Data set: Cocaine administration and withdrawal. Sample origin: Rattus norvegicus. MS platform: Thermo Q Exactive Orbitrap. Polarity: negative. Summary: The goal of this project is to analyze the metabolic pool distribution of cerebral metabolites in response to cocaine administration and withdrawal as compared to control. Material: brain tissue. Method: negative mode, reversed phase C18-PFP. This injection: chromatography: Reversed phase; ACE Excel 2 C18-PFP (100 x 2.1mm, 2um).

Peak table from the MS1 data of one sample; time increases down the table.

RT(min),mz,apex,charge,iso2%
5.25,233.2,6.2e4,1,-
5.25,385.1,5.5e4,-,-
5.25,293.3,4.3e4,-,-
5.27,275.2,2.8e6,1,3
5.27,399.2,1.2e5,1,-
5.27,887.3,8.8e4,-,-
5.27,263.3,5.1e4,-,-
5.28,251.2,2.3e6,1,-
5.28,311.2,5.5e5,1,7
5.28,848.3,4.1e5,-,-
5.28,862.1,2.3e5,1,-
5.29,239.2,7.8e5,1,-
5.29,291.3,4.2e4,1,-
5.29,617.3,5.5e5,1,-
5.29,518.3,5.1e4,1,-
5.30,254.4,1.6e6,-,-
5.30,593.3,7.7e5,1,-
5.30,256.4,5.1e4,-,-
5.30,885.4,3.8e4,1,-
5.31,227.2,7.3e6,1,2
5.31,273.0,6.1e4,-,-
5.31,569.3,5.8e5,1,7
5.31,494.3,1.2e5,1,-
5.31,746.9,4.7e4,-,-
5.31,504.2,4.1e4,-,-
5.32,301.2,2.3e7,1,3
5.32,277.2,1.3e7,1,2
5.32,603.8,3.4e5,-,-
5.32,322.8,1.3e5,-,-
5.32,346.5,1.1e5,-,-
5.32,385.2,5.6e4,-,-
5.33,554.8,3.7e5,1,-
5.33,847.8,3.5e5,-,-
5.33,887.9,9.5e4,-,-
5.33,347.6,5.5e4,-,-
5.33,506.9,2.4e6,-,-
5.33,325.3,5.9e5,1,-
5.33,265.3,1.6e5,1,-
5.33,530.2,1.5e5,-,-
5.33,529.4,6.9e4,-,-
5.33,409.3,6.0e4,-,-
5.33,871.3,4.8e4,-,-
5.33,945.3,4.8e4,-,-
5.33,718.7,4.7e4,-,-
5.33,533.2,4.7e4,-,-
5.33,585.3,4.1e4,1,-
5.34,253.2,7.2e7,1,2
5.34,508.0,1.8e6,-,-
5.34,505.9,8.3e5,-,-
5.34,298.9,7.7e5,1,-
5.34,360.3,5.6e4,-,-
5.34,544.4,5.5e4,-,-
5.34,337.1,4.8e4,-,-
5.34,864.2,4.8e4,-,-
5.34,846.4,4.4e4,-,-
5.34,902.5,4.1e4,-,-
5.34,457.3,4.0e4,-,-
5.34,293.3,4.0e4,-,-
5.35,619.3,1.2e6,1,7
5.35,494.9,2.7e5,1,-
5.35,858.2,7.0e4,-,-
5.35,660.4,5.3e4,-,-
5.35,286.2,5.1e4,-,-
5.35,297.4,4.7e4,-,-
5.35,701.4,4.4e4,-,-
5.35,241.3,2.5e6,1,2
5.35,520.2,1.2e5,-,-
5.35,910.4,4.1e4,-,-
5.36,595.3,1.6e6,1,7
5.36,235.2,4.4e4,-,-
5.36,888.2,1.4e5,1,-
5.36,315.2,4.8e4,-,-
5.36,559.5,4.2e4,-,-
5.37,327.2,2.5e6,1,-
5.37,862.1,1.9e5,-,-
5.37,887.0,1.1e5,-,-
5.37,349.2,5.4e4,-,-
5.37,287.1,5.0e4,-,-
5.37,632.0,3.9e4,-,-
5.38,481.3,1.2e6,1,6
5.38,630.5,1.6e5,-,-
5.38,784.9,1.3e5,-,-
5.38,884.8,5.2e4,-,-
5.38,727.4,5.0e4,-,-
5.38,635.6,3.9e4,-,-
5.38,279.3,3.8e7,1,2
5.38,303.3,2.2e7,1,3
5.38,582.8,1.8e6,1,7
5.38,558.9,1.6e6,1,-
5.38,606.7,1.1e6,1,8
5.38,325.0,5.6e5,1,-
5.38,760.4,9.9e4,1,-
5.38,725.2,9.1e4,1,-
5.38,748.9,7.2e4,-,-
5.38,557.0,6.3e4,-,-
5.38,635.0,6.0e4,-,-
5.38,391.6,5.9e4,-,-
5.38,581.0,4.6e4,-,-
5.38,400.8,4.4e4,-,-
5.39,339.2,3.2e5,1,18
5.39,808.2,4.2e4,-,-
5.39,403.3,4.0e4,-,-
5.40,291.3,8.2e4,-,-
5.40,313.1,4.8e4,-,-
5.40,593.2,3.9e4,1,-
5.40,611.1,3.9e4,-,-
5.40,267.3,3.9e6,1,3
5.40,887.3,9.6e4,-,-
5.40,221.2,7.0e4,-,-
5.40,860.5,6.3e4,-,-
5.40,931.9,5.3e4,-,-
5.40,822.2,4.5e4,-,-
5.40,913.8,4.1e4,-,-
5.40,901.4,4.0e4,-,-
5.41,329.3,9.0e6,1,-
5.41,658.9,9.5e4,-,-
5.41,659.7,8.6e4,-,-
5.41,374.9,6.5e4,-,-
5.41,596.7,5.7e4,-,-
5.41,374.2,5.2e4,-,-
5.41,381.2,4.9e4,1,-
5.42,351.2,1.7e5,-,-
5.42,889.0,6.7e4,-,-
5.42,637.1,6.3e4,-,-
5.43,305.3,9.4e6,1,2
5.43,522.3,4.9e5,1,12
5.43,849.3,2.5e5,-,-
5.43,663.7,5.3e4,-,-
5.43,900.0,4.6e4,-,-
5.44,255.3,6.9e7,1,2
5.44,510.9,6.8e6,1,4
5.44,301.0,6.2e5,1,-
5.44,597.5,2.7e5,1,-
5.44,701.2,1.2e5,1,-
5.44,759.7,8.1e4,-,-
5.44,601.2,5.9e4,-,-
5.44,783.6,5.2e4,-,-
5.44,338.9,5.2e4,-,-
5.44,825.6,4.9e4,-,-
5.44,903.4,4.6e4,-,-
5.44,917.2,3.9e4,-,-
5.44,560.6,3.0e5,-,-
5.44,861.3,1.1e5,-,-
5.44,587.2,8.1e4,-,-
5.44,353.1,7.4e4,-,-
5.44,890.1,6.7e4,-,-
5.45,473.4,2.5e6,1,4
5.45,293.3,2.2e5,-,-
5.45,861.8,2.2e5,1,-
5.45,396.3,4.4e4,-,-
5.45,536.9,2.8e5,1,15
5.45,498.4,9.7e4,-,-
5.45,834.5,8.2e4,-,-
5.45,902.6,4.7e4,-,-
5.46,537.2,9.9e4,-,-
5.46,393.8,9.6e4,-,-
5.46,365.1,6.9e4,-,-
5.46,548.6,4.9e4,-,-
5.47,281.3,8.6e7,1,2
5.47,563.0,1.3e7,1,8
5.47,326.9,1.2e6,1,-
5.47,612.5,1.6e5,-,-
5.47,728.2,1.1e5,1,-
5.47,927.7,8.4e4,1,-
5.47,585.6,7.0e4,-,-
5.47,688.5,5.6e4,-,-
5.47,662.3,5.5e4,-,-
5.47,417.3,5.3e4,-,-
5.47,637.8,4.6e4,-,-
5.47,367.3,4.1e4,-,-
5.48,561.5,1.8e5,-,-
5.48,640.4,1.7e5,1,-
5.48,613.0,1.6e5,1,-
5.48,726.7,9.0e4,-,-
5.48,668.2,4.4e4,-,-
5.48,552.1,5.4e4,-,-
5.48,359.3,4.5e4,-,-
5.48,377.0,4.4e4,-,-
5.48,334.4,4.3e4,-,-
5.49,331.3,3.7e6,1,-
5.49,269.3,2.9e6,-,-
5.49,248.2,2.4e5,-,-
5.49,271.4,6.5e4,-,-
5.49,848.4,3.3e5,-,-
5.49,636.9,7.5e4,-,-
5.49,857.9,6.9e4,-,-
5.49,302.5,6.6e4,-,-
5.49,931.4,3.9e4,-,-
5.50,874.3,3.6e5,-,-
5.50,871.2,6.2e4,-,-
5.51,205.2,9.1e5,1,2
5.51,450.3,1.6e5,1,-
5.51,861.4,1.1e5,-,-
5.51,319.5,5.1e4,-,-
5.51,270.3,4.6e5,-,-
5.51,847.6,2.4e5,-,-
5.51,832.5,7.1e4,-,-
5.51,314.9,6.6e4,-,-
5.52,307.3,6.3e5,1,5
5.53,862.2,2.6e5,1,-
5.53,835.3,5.9e4,-,-
5.53,392.9,4.0e4,-,-
5.54,849.3,1.9e5,-,-
5.54,858.4,1.0e5,1,-
5.54,357.3,5.3e4,1,-
5.54,889.2,1.0e5,-,-
5.55,876.3,1.1e5,-,-
5.55,834.3,1.1e5,-,-
5.55,886.6,9.6e4,-,-
5.56,295.3,4.5e5,1,6
5.56,500.3,9.6e4,1,-
5.56,887.4,1.3e5,-,-
5.57,476.4,2.5e5,1,13
5.58,416.4,4.9e4,-,-
5.58,665.6,4.2e4,-,-
5.58,764.4,4.1e4,1,-
5.58,351.2,3.9e4,-,-
5.58,318.6,2.1e7,1,2
5.58,317.7,7.6e6,-,-
5.58,316.7,9.2e5,-,-
5.58,637.5,6.9e5,1,12
5.58,636.5,4.7e5,-,-
5.58,364.3,3.4e5,1,-
5.58,635.4,1.4e5,-,-
5.58,315.7,8.7e4,-,-
5.58,833.6,6.4e4,-,-
5.58,518.5,4.8e4,-,-
5.58,362.3,4.1e4,-,-
5.59,618.7,8.0e4,1,-
5.59,616.0,7.9e4,1,-
5.59,363.4,6.8e4,-,-
5.59,517.5,6.2e4,-,-
5.59,634.8,4.8e4,-,-
5.59,782.6,4.8e4,-,-
5.60,602.3,1.7e5,1,-
5.60,333.4,1.6e5,1,-
5.60,877.3,5.2e4,-,-
5.60,729.0,1.0e5,1,27
5.60,381.1,5.8e4,-,-
5.60,659.6,3.8e4,-,-
5.61,283.3,2.7e7,1,2
5.61,567.0,9.7e5,1,7
5.61,329.0,3.3e5,1,-
5.61,566.1,1.9e5,-,-
5.61,834.0,1.0e5,-,-
5.61,615.1,7.2e4,-,-
5.62,759.6,8.1e4,-,-
5.62,875.3,2.2e5,-,-
5.62,895.4,3.9e4,-,-
5.63,857.7,5.3e4,-,-
5.64,845.3,6.7e4,-,-
5.65,309.3,4.1e5,1,7
5.65,478.3,1.6e5,1,-
5.65,363.2,5.4e4,-,-
5.67,554.1,4.0e4,1,-
5.68,452.4,4.4e4,1,15
5.68,637.0,5.0e4,-,-
5.71,845.1,6.2e4,-,-
5.72,897.8,4.5e4,-,-
5.73,478.4,7.2e5,1,6
5.73,297.4,1.4e5,1,25
5.73,831.7,7.1e4,-,-
5.73,617.8,6.2e4,-,-
5.73,604.1,5.0e4,1,21
5.73,857.6,4.1e4,-,-
5.74,858.4,1.1e5,-,-
5.75,644.6,2.9e5,-,-
5.75,872.4,1.2e5,-,-
5.75,860.3,8.5e4,-,-
5.75,858.0,7.8e4,-,-
5.75,459.5,4.8e4,1,-
5.76,593.9,4.7e4,1,-
5.77,389.2,2.3e5,1,8
5.77,301.3,6.7e4,1,-
5.78,418.6,5.3e4,-,-
5.78,406.9,4.1e4,-,-
5.78,645.7,2.1e5,-,-
5.78,279.3,4.0e4,-,-
5.79,887.2,1.6e5,-,-
5.80,632.7,4.2e4,-,-
5.80,885.3,6.9e4,-,-
5.81,350.7,8.5e4,-,-
5.82,277.3,2.2e5,1,-
5.82,871.3,1.1e5,-,-
5.82,365.2,9.1e4,1,-
5.82,394.9,9.1e4,1,-
5.82,259.3,6.2e4,1,9
5.82,351.0,5.5e4,1,-
5.82,394.1,5.0e4,-,-
5.84,873.3,3.0e5,-,-
5.86,400.8,5.5e4,1,-
5.86,898.2,7.5e4,-,-
5.87,311.4,5.8e5,1,5
5.87,445.4,4.4e5,-,-
5.87,636.9,5.4e4,-,-
5.87,884.3,5.0e4,-,-
5.88,346.4,9.6e4,-,-
5.88,326.8,4.6e4,-,-
5.88,253.3,1.3e5,1,-
5.88,846.3,8.2e4,-,-
5.88,370.8,5.5e4,1,-
5.89,859.3,1.3e5,-,-
5.90,392.4,4.1e4,-,-
5.93,415.3,4.4e4,1,-
5.93,480.4,3.9e5,1,5
5.94,367.4,6.0e4,-,-
5.94,901.3,4.9e4,-,-
5.94,648.7,4.7e4,-,-
5.95,845.3,1.2e5,-,-
5.96,391.2,3.5e5,1,8
5.96,303.3,2.8e5,1,6
5.96,285.3,1.9e5,1,6
5.96,409.4,5.9e4,1,16
5.96,317.3,5.0e4,1,-
5.96,899.2,4.7e4,-,-
5.97,420.8,1.1e5,1,-
5.97,376.9,1.0e5,1,5
5.97,419.9,5.3e4,-,-
5.97,345.3,3.4e5,-,-
5.98,965.4,5.0e4,1,21
6.00,596.1,8.1e4,1,15
6.00,582.1,5.6e4,1,7
6.01,279.3,3.2e5,1,-
6.01,396.8,1.1e5,1,-
6.01,858.4,1.0e5,-,-
6.01,352.9,9.8e4,1,-
6.04,888.2,1.8e5,-,-
6.04,647.7,1.6e5,-,-
6.04,898.2,5.6e4,-,-
6.04,636.9,5.0e4,-,-
6.04,403.4,4.2e4,1,-
6.05,447.5,6.0e4,-,-
6.06,417.3,6.5e4,1,-
6.08,958.0,4.2e4,-,-
6.10,646.7,3.3e5,-,-
6.10,872.2,7.6e4,-,-
6.10,559.6,6.9e4,1,-
6.10,917.4,4.8e4,-,-
6.10,760.6,4.5e4,1,-
6.10,663.8,4.5e4,-,-
6.10,931.9,4.0e4,-,-
6.10,664.8,4.0e4,-,-
6.10,446.5,1.5e5,-,-
6.10,861.5,9.6e4,-,-
6.11,850.3,6.6e4,-,-
6.12,848.2,3.8e5,-,-
6.12,409.4,1.5e5,1,11
6.12,662.8,7.3e4,-,-
6.15,872.5,1.0e5,-,-
6.15,886.4,6.9e4,-,-
6.17,835.3,1.1e5,-,-
6.17,824.6,5.9e4,1,-
6.17,809.5,4.6e4,-,-
6.19,833.7,1.0e5,-,-
6.19,836.3,4.7e4,-,-
6.21,834.3,2.2e5,-,-
6.23,808.5,8.5e4,-,-
6.23,958.0,4.7e4,1,28
6.24,833.5,6.3e4,-,-
6.28,401.0,4.5e4,-,-
